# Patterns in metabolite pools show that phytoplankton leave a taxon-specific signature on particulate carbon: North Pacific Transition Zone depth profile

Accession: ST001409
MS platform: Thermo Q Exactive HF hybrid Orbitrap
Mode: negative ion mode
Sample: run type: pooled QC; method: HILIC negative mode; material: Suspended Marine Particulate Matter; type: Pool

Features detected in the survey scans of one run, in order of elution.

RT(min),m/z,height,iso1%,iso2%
10.81,500.323,1.1e5,-,-
10.81,405.993,7.7e4,-,-
10.81,276.480,7.3e4,-,-
10.81,307.974,7.1e4,-,-
10.81,572.991,5.5e4,-,-
10.81,540.498,4.7e4,-,-
10.81,658.667,4.6e4,-,-
10.81,593.501,4.6e4,-,-
10.81,781.010,4.1e4,-,-
10.81,640.999,3.8e4,-,-
10.81,606.329,3.5e4,-,-
10.81,624.495,3.4e4,59,-
10.81,479.993,3.3e4,-,-
10.81,657.336,2.7e4,-,-
10.81,327.985,2.1e4,-,-
10.81,462.491,2.0e4,-,-
10.83,357.982,3.3e5,-,-
10.83,596.497,2.2e5,-,-
10.83,517.991,2.2e5,31,52
10.83,466.984,2.0e5,14,29
10.83,622.000,1.9e5,-,-
10.83,332.479,1.9e5,-,-
10.83,436.489,1.9e5,-,-
10.83,110.916,1.7e5,-,-
10.83,595.499,1.6e5,-,-
10.83,513.997,1.4e5,-,-
10.83,438.486,1.3e5,-,-
10.83,352.990,1.3e5,-,-
10.83,568.997,1.3e5,-,-
10.83,514.995,1.2e5,-,-
10.83,231.953,8.4e4,-,-
10.83,413.981,7.9e4,-,-
10.83,541.497,7.1e4,-,-
10.83,359.979,6.9e4,-,-
10.83,360.978,6.6e4,-,-
10.83,675.004,6.3e4,-,-
10.83,333.478,6.2e4,-,-
10.83,406.991,5.7e4,-,-
10.83,233.950,5.5e4,-,-
10.83,517.325,5.4e4,-,-
10.83,552.660,5.3e4,-,-
10.83,229.956,5.2e4,-,-
10.83,174.045,4.8e4,-,-
10.83,551.995,4.0e4,-,-
10.83,426.989,3.9e4,-,-
10.83,129.940,3.9e4,-,-
10.83,445.988,3.8e4,-,-
10.83,428.986,3.5e4,-,-
10.83,606.996,3.3e4,-,-
10.83,512.998,3.2e4,-,-
10.83,357.483,3.1e4,-,-
10.83,446.654,3.1e4,-,-
10.83,570.495,2.9e4,-,-
10.83,588.663,2.9e4,-,-
10.83,641.666,2.9e4,-,-
10.83,481.989,2.8e4,-,-
10.83,623.498,2.8e4,-,-
10.83,604.998,2.7e4,-,-
10.83,838.339,2.6e4,-,-
10.83,519.321,2.1e4,-,-
10.83,176.042,2.0e4,-,-
10.83,622.501,1.8e4,-,-
10.84,299.986,3.9e5,-,-
10.84,327.486,3.4e5,-,-
10.84,407.990,3.0e5,-,-
10.84,358.981,2.7e5,-,-
10.84,489.492,2.7e5,-,-
10.84,838.008,2.6e5,44,65
10.84,490.491,2.4e5,-,-
10.84,515.994,2.4e5,-,-
10.84,411.984,2.3e5,-,-
10.84,383.485,2.2e5,-,-
10.84,623.998,2.1e5,-,-
10.84,408.988,2.0e5,-,-
10.84,381.488,1.7e5,-,-
10.84,624.996,1.7e5,-,-
10.84,488.494,1.7e5,-,-
10.84,435.490,1.7e5,-,-
10.84,491.489,1.6e5,-,-
10.84,836.677,1.6e5,81,-
10.84,498.326,1.6e5,-,-
10.84,544.493,1.3e5,49,45
10.84,785.005,1.3e5,37,43
10.84,434.491,1.3e5,-,-
10.84,594.500,1.3e5,-,-
10.84,625.995,1.2e5,-,-
10.84,498.992,1.2e5,-,-
10.84,492.488,1.2e5,46,-
10.84,569.996,1.2e5,-,-
10.84,696.000,1.1e5,-,-
10.84,499.657,1.1e5,-,-
10.84,543.494,1.1e5,-,-
10.84,487.495,1.1e5,-,-
10.84,497.661,1.0e5,-,-
10.84,385.482,9.8e4,-,-
10.84,570.994,9.6e4,-,-
10.84,621.002,9.2e4,-,-
10.84,542.495,9.1e4,-,-
10.84,326.488,8.9e4,-,-
10.84,730.004,8.0e4,66,-
10.84,626.993,7.9e4,58,-
10.84,677.001,7.7e4,55,64
10.84,567.999,6.9e4,-,-
10.84,496.995,6.8e4,-,-
10.84,783.673,6.7e4,103,-
10.84,439.484,6.5e4,46,-
10.84,756.506,6.3e4,-,-
10.84,765.340,5.8e4,-,-
10.84,802.008,5.7e4,-,-
10.84,705.500,5.7e4,-,-
10.84,785.670,5.3e4,92,-
10.84,697.997,5.2e4,-,-
10.84,651.497,5.2e4,-,-
10.84,704.501,5.1e4,-,-
10.84,842.002,5.1e4,-,-
10.84,782.009,4.8e4,-,-
10.84,658.001,4.7e4,-,-
10.84,274.483,4.7e4,-,-
10.84,433.493,4.6e4,-,-
10.84,277.479,4.5e4,-,-
10.84,291.210,4.5e4,-,-
10.84,551.330,4.4e4,-,-
10.84,801.341,4.4e4,-,-
10.84,766.007,4.4e4,-,-
10.84,515.329,4.3e4,-,-
10.84,486.496,4.2e4,-,-
10.84,803.339,4.1e4,-,-
10.84,800.675,4.1e4,-,-
10.84,480.659,4.0e4,-,-
10.84,728.008,3.9e4,-,-
10.84,703.502,3.9e4,-,-
10.84,660.664,3.7e4,-,-
10.84,675.669,3.7e4,148,-
10.84,820.340,3.6e4,-,-
10.84,444.657,3.5e4,-,-
10.84,141.972,3.3e4,-,-
10.84,677.667,3.3e4,128,-
10.84,800.010,3.3e4,-,-
10.84,647.503,3.1e4,-,-
10.84,597.996,3.0e4,-,-
10.84,587.330,3.0e4,-,-
10.84,254.971,2.9e4,-,-
10.84,425.658,2.8e4,-,-
10.84,429.651,2.8e4,-,-
10.84,836.343,2.8e4,-,-
10.84,496.329,2.6e4,-,-
10.84,464.487,2.6e4,-,-
10.84,839.504,2.6e4,-,-
10.84,589.328,2.4e4,-,-
10.84,836.511,2.3e4,-,-
10.84,760.500,2.3e4,-,-
10.84,334.476,2.1e4,-,-
10.84,769.335,2.1e4,-,-
10.84,811.506,2.0e4,-,-
10.84,604.333,2.0e4,-,-
10.84,662.662,1.8e4,-,-
10.84,284.956,1.8e4,-,-
10.84,749.668,1.7e4,-,-
10.84,693.006,1.5e4,-,-
10.86,331.481,4.2e5,-,-
10.86,597.496,2.4e5,61,47
10.86,836.011,2.0e5,66,-
10.86,384.484,1.8e5,-,-
10.86,694.669,1.5e5,15,68
10.86,516.992,1.4e5,-,-
10.86,695.335,1.3e5,-,-
10.86,838.674,1.3e5,87,-
10.86,694.003,1.2e5,-,-
10.86,783.008,1.1e5,62,-
10.86,693.338,1.0e5,-,-
10.86,427.655,9.0e4,-,-
10.86,732.002,8.9e4,44,-
10.86,840.670,6.8e4,94,-
10.86,412.982,6.7e4,-,-
10.86,755.507,6.4e4,-,-
10.86,766.672,6.0e4,-,-
10.86,659.999,5.7e4,-,-
10.86,500.989,5.3e4,-,-
10.86,649.501,5.2e4,-,-
10.86,834.680,5.2e4,133,-
10.86,445.323,5.0e4,-,-
10.86,553.326,4.9e4,-,-
10.86,730.669,4.5e4,-,-
10.86,768.002,4.0e4,-,-
10.86,764.007,3.9e4,-,-
10.86,386.481,3.9e4,-,-
10.86,567.001,3.8e4,-,-
10.86,729.007,3.8e4,82,-
10.86,702.504,3.7e4,-,-
10.86,518.657,3.6e4,-,-
10.86,804.003,3.4e4,-,-
10.86,355.486,3.0e4,-,-
10.86,838.506,3.0e4,-,-
10.86,605.664,3.0e4,-,-
10.86,782.343,2.7e4,-,-
10.86,639.668,2.7e4,-,-
10.86,804.672,2.6e4,-,-
10.86,587.995,2.5e4,-,-
10.86,698.662,2.3e4,-,-
10.86,817.679,2.3e4,-,-
